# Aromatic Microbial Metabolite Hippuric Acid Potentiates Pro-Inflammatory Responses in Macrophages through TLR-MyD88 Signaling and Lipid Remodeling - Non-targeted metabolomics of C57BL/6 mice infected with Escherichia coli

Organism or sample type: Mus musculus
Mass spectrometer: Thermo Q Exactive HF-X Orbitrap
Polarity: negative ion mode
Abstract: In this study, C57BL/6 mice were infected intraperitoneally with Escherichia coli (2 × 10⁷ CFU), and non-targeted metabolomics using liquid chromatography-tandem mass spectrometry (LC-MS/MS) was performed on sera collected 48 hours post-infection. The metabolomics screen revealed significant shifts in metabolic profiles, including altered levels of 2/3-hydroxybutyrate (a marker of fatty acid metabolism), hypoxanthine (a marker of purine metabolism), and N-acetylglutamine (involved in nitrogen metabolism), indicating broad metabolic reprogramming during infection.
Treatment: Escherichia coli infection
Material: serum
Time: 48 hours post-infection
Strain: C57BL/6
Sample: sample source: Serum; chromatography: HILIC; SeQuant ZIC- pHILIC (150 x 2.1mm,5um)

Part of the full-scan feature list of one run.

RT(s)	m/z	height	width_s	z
110	108.8153	3.0e5	19	-
110	195.0066	2.7e5	11	-
110	109.3192	2.7e5	18	-
110	69.8162	2.2e5	10	-
110	359.1869	2.2e5	16	-
110	261.1499	2.1e5	55	-
111	520.3418	2.8e6	19	1
111	419.2575	1.9e6	16	-
111	490.2947	1.7e6	18	-
111	484.2607	1.1e6	16	1
111	455.2211	1.1e6	15	1
111	139.0829	9.8e5	15	-
111	157.0870	9.4e5	10	-
111	139.0847	8.6e5	15	-
111	578.3112	8.1e5	15	-
111	423.2524	8.1e5	16	1
111	512.2790	7.4e5	20	-
111	202.1086	6.8e5	13	-
111	102.3102	6.3e5	15	-
111	102.3113	6.2e5	13	-
111	358.1698	5.9e5	8	-
111	540.3107	5.2e5	17	1
111	568.3631	5.0e5	16	-
111	145.0830	4.8e5	17	-
111	587.3668	4.6e5	19	-
111	904.5707	4.3e5	11	-
111	145.0848	4.3e5	16	-
111	421.2369	4.1e5	13	-
111	146.0926	3.5e5	20	-
111	449.2680	3.3e5	18	-
111	281.1763	3.0e5	19	-
111	574.3157	3.0e5	10	-
111	139.3339	3.0e5	16	-
111	503.3023	2.7e5	11	-
111	265.1813	2.6e5	23	-
111	227.1292	2.4e5	10	-
111	562.3159	2.4e5	8	-
112	112.9856	3.7e6	44	-
112	152.9959	3.0e6	6	-
112	125.0010	1.4e6	16	-
112	540.3316	8.7e5	15	-
112	170.0824	8.2e5	11	-
112	151.0166	7.1e5	16	-
112	178.5812	6.9e5	10	-
112	137.0009	5.9e5	17	-
112	431.2203	5.5e5	15	-
112	181.0273	5.1e5	19	-
112	538.3160	4.9e5	13	-
112	928.5706	3.8e5	11	-
112	98.9668	3.6e5	32	-
112	566.3468	3.5e5	17	-
112	108.3103	3.4e5	18	-
112	259.1190	3.4e5	16	-
112	542.3471	3.3e5	17	-
112	225.0079	3.2e5	16	-
112	139.3355	2.7e5	11	-
112	243.1241	2.6e5	28	-
112	70.8175	2.6e5	11	-
112	167.0115	2.5e5	12	-
112	123.5830	2.4e5	10	-
112	167.0714	2.3e5	17	-
113	131.0713	4.5e6	9	-
113	183.0667	2.1e6	12	-
113	236.0931	6.9e5	8	-
113	250.1088	5.9e5	8	-
113	139.0765	4.1e5	21	-
113	443.2575	3.8e5	11	-
113	163.0167	3.6e5	12	-
113	183.1392	3.1e5	11	-
114	554.3111	2.7e6	11	1
114	407.2211	2.3e6	11	1
114	165.0558	1.1e6	8	-
114	309.1711	5.7e5	8	-
114	303.1275	4.5e5	11	-
114	579.3143	3.5e5	15	-
114	462.2632	2.4e5	11	-
114	309.1113	2.2e5	13	-
114	238.1941	2.1e5	11	-
115	135.0452	2.0e6	7	-
115	542.3114	5.7e5	10	-
115	420.2607	5.2e5	12	-
115	451.2472	4.7e5	18	-
115	381.2050	4.3e5	10	-
115	571.3460	3.7e5	12	-
115	415.1978	3.6e5	6	-
115	440.2185	3.3e5	9	-
115	363.2312	3.2e5	15	-
115	395.2573	2.4e5	6	-
115	491.2423	2.1e5	11	-
117	101.0608	3.8e6	6	-
117	85.0659	2.8e6	6	-
117	257.1762	1.6e6	4	-
117	528.2951	4.9e5	9	-
117	128.5860	4.4e5	4	-
117	183.0333	4.1e5	7	-
117	216.1243	4.0e5	8	-
117	248.0965	3.7e5	8	-
117	171.0664	3.6e5	13	-
117	533.0212	2.8e5	9	-
118	237.1247	4.7e6	30	1
118	117.0555	4.6e6	7	-
118	477.7394	4.2e6	6	2
118	128.0843	3.1e6	6	-
118	184.0701	1.5e6	6	-
118	190.1450	8.9e5	6	-
118	194.0494	7.9e5	4	-
118	425.2315	4.8e5	4	-
118	347.2232	4.7e5	7	-
118	377.1975	3.4e5	12	-
118	97.0659	3.4e5	8	-
118	245.1033	3.1e5	11	-
118	146.0248	2.3e5	22	-
118	145.0506	2.3e5	8	-
118	127.0401	2.3e5	16	-
119	156.0667	4.3e6	4	-
119	190.0545	3.5e6	3	-
119	85.0295	3.3e6	4	-
119	118.0591	3.2e6	3	-
119	251.1292	2.6e6	3	-
119	127.0765	1.8e6	4	-
119	393.2653	1.6e6	4	-
119	188.0929	1.3e6	9	-
119	335.2232	1.2e6	9	-
119	201.1134	1.1e6	4	-
119	173.0456	1.1e6	3	-
119	255.1607	8.3e5	4	-
119	179.0116	8.2e5	8	-
119	129.0193	7.2e5	4	-
119	143.0713	6.4e5	6	-
119	349.2023	6.1e5	7	-
119	159.0663	5.4e5	10	-
119	215.0927	5.3e5	7	-
119	157.0506	5.2e5	8	-
119	161.0456	4.5e5	8	-
119	201.0771	4.4e5	15	-
119	214.1088	3.8e5	16	-
119	143.0350	3.3e5	12	-
119	187.0977	3.1e5	3	-
119	231.0876	2.8e5	8	-
119	273.0920	2.7e5	4	-
119	122.0329	2.6e5	10	-
119	144.0455	2.3e5	6	-
119	226.1087	2.2e5	3	-
119	249.1500	2.2e5	12	-
119	187.0613	2.1e5	7	-
120	73.0295	1.6e6	11	-
120	89.0245	1.1e6	74	-
120	103.0401	6.0e5	7	-
121	169.0983	2.2e6	4	-
121	244.1192	5.3e5	8	-
121	147.0299	2.9e5	7	-
121	123.9020	2.7e5	25	-
121	100.9856	2.4e5	21	-
122	128.0353	4.4e5	22	-
122	137.9867	3.0e5	15	-
122	242.1037	2.6e5	7	-
122	140.0717	2.5e5	9	-
123	75.0079	1.0e6	7	-
123	102.0560	6.4e5	19	-
123	170.9970	6.3e5	11	-
124	91.0221	2.9e6	16	-
124	129.0557	2.7e6	9	-
124	154.0371	4.7e5	18	-
129	84.0091	2.0e6	9	1
130	172.9580	4.1e5	10	-
132	129.0557	3.5e6	4	-
133	84.0091	2.3e6	52	-
137	103.9989	2.8e5	26	-
139	187.0071	3.1e6	6	-
139	74.9968	5.3e5	30	-
140	172.9914	3.9e6	4	-
140	75.0034	1.4e6	6	-
140	75.0050	6.9e5	15	-
141	152.9958	8.0e5	10	-
141	281.2572	3.9e5	29	-
142	594.3424	2.8e5	26	-
143	126.0608	3.2e6	9	-
143	190.1449	2.8e5	15	-
143	435.2438	2.2e5	15	-
145	129.0557	4.4e6	6	-
145	281.2412	9.5e5	20	-
145	166.9937	6.3e5	76	-
146	149.0009	2.1e6	40	-
146	307.2646	6.7e5	31	-
146	484.2598	3.2e5	46	-
146	279.2419	2.9e5	13	-
147	172.9914	3.6e6	7	-
147	187.0072	3.5e6	34	-
147	78.9591	1.3e6	8	-
147	75.0140	1.1e6	9	-
147	570.3424	9.0e5	32	-
147	75.0028	7.5e5	4	-
147	85.9996	4.3e5	38	-
147	237.1499	4.1e5	31	-
147	255.2408	3.5e5	8	-
147	279.1240	2.6e5	18	-
147	598.3737	2.4e5	30	-
147	116.0434	2.3e5	25	-
148	103.0401	1.9e6	8	-
148	75.0074	1.8e6	6	-
